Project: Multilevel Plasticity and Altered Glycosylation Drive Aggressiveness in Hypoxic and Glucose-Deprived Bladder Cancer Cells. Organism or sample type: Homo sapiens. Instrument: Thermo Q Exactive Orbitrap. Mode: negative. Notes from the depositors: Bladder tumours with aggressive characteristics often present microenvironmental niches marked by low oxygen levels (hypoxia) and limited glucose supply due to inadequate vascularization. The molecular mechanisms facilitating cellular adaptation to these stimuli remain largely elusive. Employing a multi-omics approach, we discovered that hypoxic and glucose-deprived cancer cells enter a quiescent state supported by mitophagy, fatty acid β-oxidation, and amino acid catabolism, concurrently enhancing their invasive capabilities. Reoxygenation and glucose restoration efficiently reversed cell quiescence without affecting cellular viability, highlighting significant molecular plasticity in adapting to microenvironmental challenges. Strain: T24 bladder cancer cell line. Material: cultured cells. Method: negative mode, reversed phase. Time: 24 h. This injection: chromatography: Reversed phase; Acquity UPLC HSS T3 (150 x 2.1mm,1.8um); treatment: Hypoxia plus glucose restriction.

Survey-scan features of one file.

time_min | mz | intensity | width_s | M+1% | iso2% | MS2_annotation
7.58 | 540.3325 | 9.2e6 | 5 | 27 | 5 |
7.58 | 502.2958 | 2.1e6 | 7 | 25 | - | LPE 20:3, C25H46NO7P [M-H]-
7.58 | 557.3228 | 9.0e5 | 5 | 27 | - |
7.58 | 530.3038 | 7.2e5 | 5 | 28 | 37 |
7.63 | 277.1453 | 1.3e6 | 5 | 17 | - |
7.65 | 590.3486 | 1.2e6 | 7 | 33 | - | LPC 20:3, C28H52NO7P [M+HCOO]-
7.67 | 132.8671 | 2.4e6 | 240 | - | - |
7.67 | 164.8357 | 2.1e6 | 124 | 3 | 11 |
7.69 | 160.8417 | 7.2e6 | 45 | - | - |
7.69 | 134.8646 | 2.2e6 | 178 | - | - |
7.69 | 158.9781 | 2.1e6 | 8 | - | - |
7.69 | 183.8481 | 8.1e5 | 112 | - | - |
7.72 | 170.8329 | 8.5e5 | 174 | - | - |
7.76 | 452.2799 | 1.6e6 | 7 | 23 | - | LPE 16:0, C21H44NO7P [M-H]-
7.80 | 283.2651 | 1.3e6 | 7 | 20 | - |
7.80 | 472.3659 | 1.1e6 | 7 | 28 | - |
7.83 | 540.3326 | 7.4e6 | 7 | 28 | 5 |
7.83 | 160.8417 | 6.9e6 | 11 | - | - |
7.83 | 162.8387 | 6.4e6 | 9 | - | - |
7.83 | 557.3228 | 7.5e5 | 12 | 30 | - |
7.89 | 478.2953 | 2.0e7 | 7 | 27 | 4 | LPE 18:1, C23H46NO7P [M-H]-
7.89 | 132.8671 | 2.3e6 | 43 | - | - |
7.89 | 136.8625 | 6.7e5 | 247 | - | - |
7.89 | 502.2957 | 6.6e5 | 5 | 28 | - |
7.91 | 239.0678 | 3.1e6 | 5 | 12 | - |
7.96 | 566.3482 | 1.7e7 | 7 | 31 | 6 | LPC 18:1, C26H52NO7P [M+HCOO]-
7.96 | 583.3386 | 1.8e6 | 7 | 29 | 7 |
7.96 | 556.3195 | 1.3e6 | 7 | - | - |
8.00 | 388.1568 | 9.9e5 | 7 | 25 | - |
8.05 | 158.9781 | 1.9e6 | 47 | - | - |
8.07 | 528.3113 | 5.4e6 | 7 | 29 | 5 | LPE 22:4, C27H48NO7P [M-H]-
8.14 | 616.3642 | 2.0e6 | 5 | 36 | 7 | LPC 22:4, C30H54NO7P [M+HCOO]-
8.14 | 155.8736 | 1.5e6 | 100 | - | - |
8.14 | 233.1551 | 1.0e6 | 7 | 16 | - |
8.14 | 747.5690 | 8.5e5 | 184 | 46 | - |
8.18 | 155.0264 | 1.7e6 | 49 | - | - |
8.20 | 526.3532 | 1.2e6 | 7 | 31 | - |
8.25 | 250.1455 | 2.6e6 | 7 | 15 | - |
8.27 | 157.8715 | 9.2e5 | 95 | - | - |
8.38 | 188.8612 | 8.5e5 | 172 | - | - |
